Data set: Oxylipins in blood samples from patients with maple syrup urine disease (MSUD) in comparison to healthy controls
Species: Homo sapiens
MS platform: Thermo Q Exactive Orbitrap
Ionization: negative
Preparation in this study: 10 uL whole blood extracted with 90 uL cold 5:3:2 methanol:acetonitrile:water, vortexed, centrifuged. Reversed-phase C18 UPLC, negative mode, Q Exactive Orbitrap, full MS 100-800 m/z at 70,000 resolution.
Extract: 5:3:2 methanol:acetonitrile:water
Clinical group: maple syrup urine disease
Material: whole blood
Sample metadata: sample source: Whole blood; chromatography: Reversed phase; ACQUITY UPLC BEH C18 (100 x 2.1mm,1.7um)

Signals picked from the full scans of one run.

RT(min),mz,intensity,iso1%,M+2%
0.63,324.890,7.9e5,-,-
0.63,260.851,6.6e5,-,-
0.63,606.075,6.1e5,-,-
0.63,101.023,5.8e5,-,-
0.63,308.979,5.0e5,-,-
0.63,611.145,4.7e6,25,10
0.63,302.908,3.9e6,-,-
0.63,426.023,3.8e6,11,-
0.63,376.945,2.6e6,-,-
0.63,505.989,2.2e6,15,-
0.63,360.971,1.8e6,-,-
0.63,462.910,7.7e5,-,-
0.63,356.993,6.2e5,-,-
0.63,558.065,6.0e5,-,-
0.63,262.848,5.4e5,-,-
0.63,305.069,5.2e5,-,-
0.63,276.825,4.9e5,-,-
0.63,398.823,4.9e5,-,-
0.64,291.084,1.1e8,11,2
0.64,313.066,1.1e7,10,-
0.64,352.997,1.8e6,10,55
0.64,335.048,1.8e6,12,-
0.64,388.977,1.6e6,-,-
0.64,442.926,7.2e5,-,-
0.64,446.936,5.8e5,-,-
0.64,633.128,4.9e5,-,-
0.64,329.040,1.6e7,10,7
0.64,106.040,1.0e7,-,-
0.64,351.022,6.4e6,10,6
0.64,366.995,3.2e6,11,10
0.64,402.972,2.5e6,-,-
0.64,424.954,2.1e6,-,-
0.64,440.928,1.3e6,-,-
0.64,408.980,1.1e6,-,-
0.64,373.003,1.0e6,-,-
0.64,386.998,1.0e6,-,-
0.64,426.951,9.9e5,-,-
0.64,498.887,9.3e5,-,-
0.64,180.066,7.9e5,-,-
0.64,273.073,7.2e5,-,-
0.64,649.101,6.9e5,-,-
0.64,334.784,6.9e5,-,-
0.64,340.864,6.6e5,-,-
0.64,516.858,5.3e5,-,-
0.64,484.911,4.9e5,-,-
0.65,108.901,1.5e7,-,-
0.65,118.929,5.1e6,-,-
0.65,154.061,4.3e6,7,-
0.65,102.955,3.5e6,-,-
0.65,120.926,1.7e6,-,-
0.65,104.952,1.5e6,-,-
0.65,404.970,1.1e6,-,-
0.65,336.781,8.1e5,-,-
0.65,500.885,8.1e5,-,-
0.65,442.954,7.6e5,-,-
0.65,164.953,7.2e5,-,-
0.65,404.999,7.2e5,-,-
0.65,320.807,6.9e5,-,-
0.65,113.023,5.8e5,-,-
0.65,460.930,5.4e5,-,-
0.65,458.929,5.2e5,-,-
0.65,179.055,6.1e6,6,-
0.65,146.982,4.1e6,-,-
0.65,162.956,2.1e6,-,-
0.65,201.038,1.6e6,-,-
0.65,384.996,1.5e6,-,-
0.65,148.979,1.3e6,-,-
0.65,252.819,1.0e6,-,-
0.65,369.022,8.6e5,-,-
0.65,250.822,8.6e5,-,-
0.65,119.034,8.5e5,-,-
0.65,161.045,7.9e5,-,-
0.65,266.796,6.8e5,-,-
0.65,404.952,6.7e5,-,-
0.65,482.913,6.6e5,-,-
0.65,318.810,6.4e5,-,-
0.65,209.066,6.3e5,-,-
0.65,236.845,5.5e5,-,-
0.66,118.050,1.2e6,-,-
0.66,268.793,7.5e5,-,-
0.66,342.726,6.9e5,-,-
0.66,110.898,1.4e7,-,-
0.66,324.755,1.2e6,-,-
0.66,310.778,1.1e6,-,-
0.66,224.061,8.5e5,-,-
0.66,420.973,8.5e5,-,-
0.66,476.905,5.9e5,-,-
0.66,188.020,5.3e5,-,-
0.66,514.861,4.8e5,-,-
0.67,269.088,6.9e6,-,-
0.67,326.752,1.5e6,-,-
0.67,234.848,5.3e5,-,-
0.67,181.071,4.9e5,-,-
0.67,384.711,4.8e5,-,-
0.67,340.729,4.6e5,-,-
0.67,104.034,4.6e5,-,-
0.67,170.901,1.3e6,-,-
0.67,328.749,8.9e5,-,-
0.67,308.781,8.4e5,-,-
0.67,312.775,6.6e5,-,-
